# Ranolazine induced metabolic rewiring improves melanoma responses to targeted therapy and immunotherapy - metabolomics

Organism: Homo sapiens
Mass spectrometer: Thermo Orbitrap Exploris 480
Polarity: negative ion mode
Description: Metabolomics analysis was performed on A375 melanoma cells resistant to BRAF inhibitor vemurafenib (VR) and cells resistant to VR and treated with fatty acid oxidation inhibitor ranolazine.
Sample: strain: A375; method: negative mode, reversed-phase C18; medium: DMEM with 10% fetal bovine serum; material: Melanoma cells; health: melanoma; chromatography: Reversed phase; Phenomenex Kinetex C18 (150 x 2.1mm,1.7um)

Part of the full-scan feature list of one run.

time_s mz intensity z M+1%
187 669.299 2.3e5 1 39
187 92.838 2.2e5 - -
187 137.892 1.9e5 - -
187 100.934 1.9e5 - -
187 430.216 1.8e5 - -
187 573.311 1.7e5 - -
187 611.384 1.6e5 - -
187 485.271 1.6e5 1 37
187 596.348 1.4e5 1 54
187 443.260 1.3e5 - -
187 535.403 1.2e5 - -
187 822.650 1.1e5 - -
187 513.355 1.1e5 - -
187 421.148 1.1e5 - -
187 654.461 1.1e5 - -
187 168.989 1.1e5 - -
187 845.427 1.0e5 - -
187 187.098 1.0e5 - -
187 848.666 9.5e4 - -
187 759.509 9.4e4 - -
187 92.949 9.0e4 - -
187 179.056 8.8e4 - -
187 559.471 8.0e4 - -
187 849.549 7.4e4 - -
187 229.108 7.2e4 - -
187 789.592 7.1e4 - -
187 512.290 6.9e4 - -
187 138.020 6.8e4 - -
187 395.292 6.5e4 - -
187 259.119 6.4e4 - -
187 237.098 6.2e4 - -
187 201.077 6.1e4 - -
187 681.480 5.9e4 - -
187 542.301 5.9e4 - -
187 618.485 5.7e4 - -
187 221.082 5.6e4 - -
187 257.103 5.3e4 - -
187 353.200 5.0e4 - -
187 231.087 5.0e4 - -
187 140.986 1.2e5 - -
187 392.284 1.1e5 - -
187 749.533 9.0e4 - -
187 207.106 8.7e4 - -
187 468.136 6.6e4 - -
187 515.282 6.2e4 - -
187 218.965 5.5e4 - -
187 273.098 5.3e4 - -
188 611.526 1.7e5 1 48
188 755.641 1.3e5 1 48
188 537.489 6.7e4 - -
188 137.941 5.7e4 - -
188 349.236 1.3e5 - -
188 146.966 9.2e4 - -
188 256.846 7.0e4 - -
188 639.557 3.6e5 1 39
188 377.236 2.7e5 1 19
188 363.252 1.9e5 1 30
188 327.254 1.3e5 - -
188 317.225 6.9e4 - -
188 443.356 6.8e4 - -
188 302.073 5.8e4 - -
189 116.926 2.9e5 - -
189 521.334 7.4e4 - -
189 113.024 5.1e4 - -
189 227.401 2.6e5 - -
189 229.067 7.6e4 - -
189 521.387 5.6e4 - -
189 106.041 4.2e5 - -
190 680.478 1.0e5 - -
190 196.028 8.6e4 - -
190 133.992 6.2e4 - -
190 393.294 1.5e5 - -
190 627.354 7.2e4 - -
190 920.632 6.5e4 - -
190 160.911 6.3e4 - -
190 85.030 6.0e4 - -
190 598.370 5.3e4 - -
190 445.239 5.0e4 - -
190 774.537 5.0e4 - -
190 107.923 6.2e4 - -
191 418.343 8.7e4 - -
191 396.286 6.6e4 - -
191 406.315 5.0e4 - -
191 420.297 1.2e5 - -
191 393.261 1.0e5 - -
191 470.261 5.5e4 - -
191 687.579 1.8e5 - -
191 104.331 6.3e4 - -
191 656.459 5.9e4 - -
191 134.866 5.8e4 - -
191 299.149 5.2e4 - -
191 896.587 5.1e4 - -
192 307.264 1.8e5 - -
192 143.991 1.1e5 - -
192 512.290 5.4e4 - -
192 116.035 5.1e4 - -
192 259.013 4.9e4 - -
192 417.205 8.9e4 - -
192 134.865 8.5e4 - -
192 80.975 7.1e4 - -
192 127.001 4.6e5 - -
192 90.010 9.0e4 - -
192 366.222 8.2e4 - -
192 418.344 8.0e4 - -
192 218.965 5.5e4 - -
192 536.406 5.2e4 - -
193 201.906 1.0e5 - -
193 369.258 5.8e4 - -
193 367.270 5.8e4 - -
193 612.331 5.5e4 - -
193 100.004 5.1e4 - -
193 176.884 5.0e4 - -
193 97.328 5.1e4 - -
193 365.219 4.3e5 - -
193 201.958 1.1e5 - -
193 181.018 5.1e4 - -
194 155.002 2.5e5 - -
194 141.924 5.1e4 - -
194 305.197 3.0e5 - -
194 159.067 2.0e5 - -
194 157.052 1.8e5 - -
194 171.067 1.3e5 - -
194 92.928 9.8e4 - -
194 94.925 7.8e4 - -
194 430.216 7.0e4 - -
194 68.014 6.7e4 - -
194 276.054 6.0e4 - -
194 580.360 5.7e4 - -
194 847.533 5.6e4 - -
194 425.185 9.5e4 - -
194 221.082 5.0e4 - -
194 468.136 4.9e4 - -
194 509.349 4.9e4 - -
194 277.051 2.4e5 - -
194 174.887 9.2e4 - -
195 429.213 4.9e5 - -
195 95.728 1.6e5 - -
195 822.649 1.2e5 1 55
195 446.170 1.1e5 - -
195 599.544 9.6e4 - -
195 731.436 8.9e4 - -
195 571.326 8.6e4 - -
195 756.530 7.8e4 - -
195 429.195 6.9e4 - -
195 629.368 5.8e4 - -
195 513.365 5.7e4 - -
195 749.533 5.0e4 - -
195 521.397 5.0e4 - -
195 185.118 5.0e4 - -
195 313.078 4.9e4 - -
195 239.060 5.8e4 - -
195 119.947 1.4e5 - -
195 655.456 7.1e4 - -
195 73.030 5.9e4 - -
195 104.331 1.0e5 - -
195 755.527 7.7e4 - -
195 585.360 7.2e4 - -
195 570.331 6.3e4 - -
195 411.169 5.8e4 - -
195 212.979 5.5e4 - -
196 240.077 6.6e4 - -
196 144.924 5.8e4 - -
196 680.550 1.3e5 - -
196 900.569 1.2e5 - -
196 461.203 7.0e4 - -
196 104.582 5.0e4 - -
197 158.912 8.3e4 - -
197 172.958 7.6e4 - -
197 237.098 4.9e4 - -
197 98.320 1.7e5 - -
197 394.297 8.7e4 - -
197 100.827 1.9e5 - -
197 467.287 1.4e5 - -
198 104.331 3.6e5 - -
198 785.670 3.0e5 - -
198 98.320 2.6e5 - -
198 683.565 2.3e5 1 45
198 617.482 2.0e5 - -
198 75.009 1.2e5 - -
198 98.819 9.7e4 - -
198 701.540 9.1e4 - -
198 203.087 8.3e4 - -
198 168.034 8.2e4 - -
198 98.571 6.0e4 - -
198 455.231 3.7e5 - -
198 79.513 2.7e5 - -
198 873.650 2.4e5 - -
198 615.547 1.2e5 - -
198 561.365 1.1e5 - -
198 248.080 9.8e4 - -
198 104.582 8.9e4 - -
198 101.078 6.7e4 - -
198 297.244 6.7e4 - -
198 420.296 4.7e5 1 36
198 683.583 2.6e5 - -
198 757.566 1.2e5 - -
198 79.624 1.2e5 - -
198 433.333 1.0e5 - -
198 533.352 4.1e5 1 33
198 194.049 2.8e5 - -
